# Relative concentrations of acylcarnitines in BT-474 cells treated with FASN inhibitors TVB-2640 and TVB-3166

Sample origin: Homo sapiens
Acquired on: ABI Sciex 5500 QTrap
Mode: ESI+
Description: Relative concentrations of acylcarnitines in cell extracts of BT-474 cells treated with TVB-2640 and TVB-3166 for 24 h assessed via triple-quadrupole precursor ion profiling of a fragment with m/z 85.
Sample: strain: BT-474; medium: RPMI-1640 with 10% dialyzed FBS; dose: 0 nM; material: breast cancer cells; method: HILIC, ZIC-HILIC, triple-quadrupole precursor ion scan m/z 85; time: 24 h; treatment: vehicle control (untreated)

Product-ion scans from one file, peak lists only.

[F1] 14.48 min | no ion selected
(210.30, 1.000)
(217.00, 1.000)
(186.40, 0.667)
(202.43, 0.667)
(211.00, 0.667)
(212.85, 0.667)
(213.18, 0.667)
(227.20, 0.667)
(229.10, 0.667)
(239.50, 0.667)
(262.10, 0.667)
(280.25, 0.667)
(305.10, 0.667)
(323.80, 0.667)

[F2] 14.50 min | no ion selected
(208.00, 1.000)
(208.50, 1.000)
(225.00, 0.750)
(235.50, 0.750)
(329.50, 0.750)
(391.20, 0.750)
(185.20, 0.500)
(189.30, 0.500)
(191.10, 0.500)
(195.00, 0.500)
(201.20, 0.500)
(211.10, 0.500)
(212.10, 0.500)
(212.97, 0.500)

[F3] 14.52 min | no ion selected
(330.50, 1.000)
(225.20, 0.800)
(185.30, 0.600)
(185.80, 0.600)
(186.00, 0.600)
(239.10, 0.600)
(302.06, 0.600)
(187.10, 0.400)
(189.10, 0.400)
(201.80, 0.400)
(202.40, 0.400)
(207.90, 0.400)
(210.40, 0.400)
(211.00, 0.400)

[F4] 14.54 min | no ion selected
(280.30, 1.000)
(190.20, 0.750)
(208.40, 0.750)
(253.50, 0.750)
(355.90, 0.750)
(187.80, 0.500)
(209.20, 0.500)
(209.40, 0.500)
(211.27, 0.500)
(212.90, 0.500)
(228.90, 0.500)
(263.50, 0.500)
(291.00, 0.500)
(311.10, 0.500)

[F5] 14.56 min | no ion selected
(212.90, 1.000)
(252.00, 1.000)
(252.20, 1.000)
(288.00, 1.000)
(197.60, 0.750)
(208.10, 0.750)
(208.44, 0.750)
(221.20, 0.750)
(225.40, 0.750)
(227.10, 0.750)
(196.10, 0.500)
(207.80, 0.500)
(212.10, 0.500)
(225.20, 0.500)

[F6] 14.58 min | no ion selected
(186.80, 1.000)
(208.20, 1.000)
(213.30, 1.000)
(262.90, 1.000)
(264.50, 1.000)
(291.30, 1.000)
(187.10, 0.667)
(188.40, 0.667)
(196.20, 0.667)
(204.10, 0.667)
(204.37, 0.667)
(213.00, 0.667)
(214.20, 0.667)
(217.10, 0.667)

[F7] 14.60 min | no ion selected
(228.43, 1.000)
(207.90, 0.800)
(208.44, 0.800)
(187.10, 0.600)
(190.20, 0.600)
(202.24, 0.600)
(342.80, 0.600)
(357.50, 0.600)
(384.00, 0.600)
(200.30, 0.400)
(202.90, 0.400)
(206.50, 0.400)
(208.10, 0.400)
(211.40, 0.400)

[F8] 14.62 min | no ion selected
(252.13, 1.000)
(230.20, 0.800)
(187.00, 0.600)
(302.40, 0.600)
(342.50, 0.600)
(399.30, 0.600)
(191.80, 0.400)
(202.38, 0.400)
(208.30, 0.400)
(209.20, 0.400)
(210.80, 0.400)
(211.25, 0.400)
(262.40, 0.400)
(269.10, 0.400)

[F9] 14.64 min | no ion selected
(203.20, 1.000)
(211.06, 1.000)
(228.10, 1.000)
(200.20, 0.667)
(205.40, 0.667)
(208.07, 0.667)
(211.60, 0.667)
(215.40, 0.667)
(231.10, 0.667)
(234.40, 0.667)
(271.10, 0.667)
(280.20, 0.667)
(187.60, 0.333)
(194.05, 0.333)

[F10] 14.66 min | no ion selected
(216.90, 1.000)
(208.10, 0.750)
(208.30, 0.750)
(225.10, 0.750)
(229.30, 0.750)
(258.00, 0.750)
(307.80, 0.750)
(185.00, 0.500)
(197.40, 0.500)
(198.00, 0.500)
(204.80, 0.500)
(209.40, 0.500)
(209.90, 0.500)
(211.00, 0.500)

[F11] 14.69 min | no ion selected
(186.90, 1.000)
(225.10, 1.000)
(325.10, 1.000)
(201.00, 0.750)
(208.00, 0.750)
(227.14, 0.750)
(380.10, 0.750)
(399.00, 0.750)
(185.80, 0.500)
(187.80, 0.500)
(188.10, 0.500)
(189.30, 0.500)
(208.35, 0.500)
(208.60, 0.500)

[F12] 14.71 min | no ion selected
(208.00, 1.000)
(211.07, 1.000)
(208.30, 0.800)
(208.50, 0.800)
(186.80, 0.600)
(200.30, 0.600)
(221.10, 0.600)
(255.20, 0.600)
(306.20, 0.600)
(335.90, 0.600)
(365.30, 0.600)
(187.90, 0.400)
(200.50, 0.400)
(211.50, 0.400)
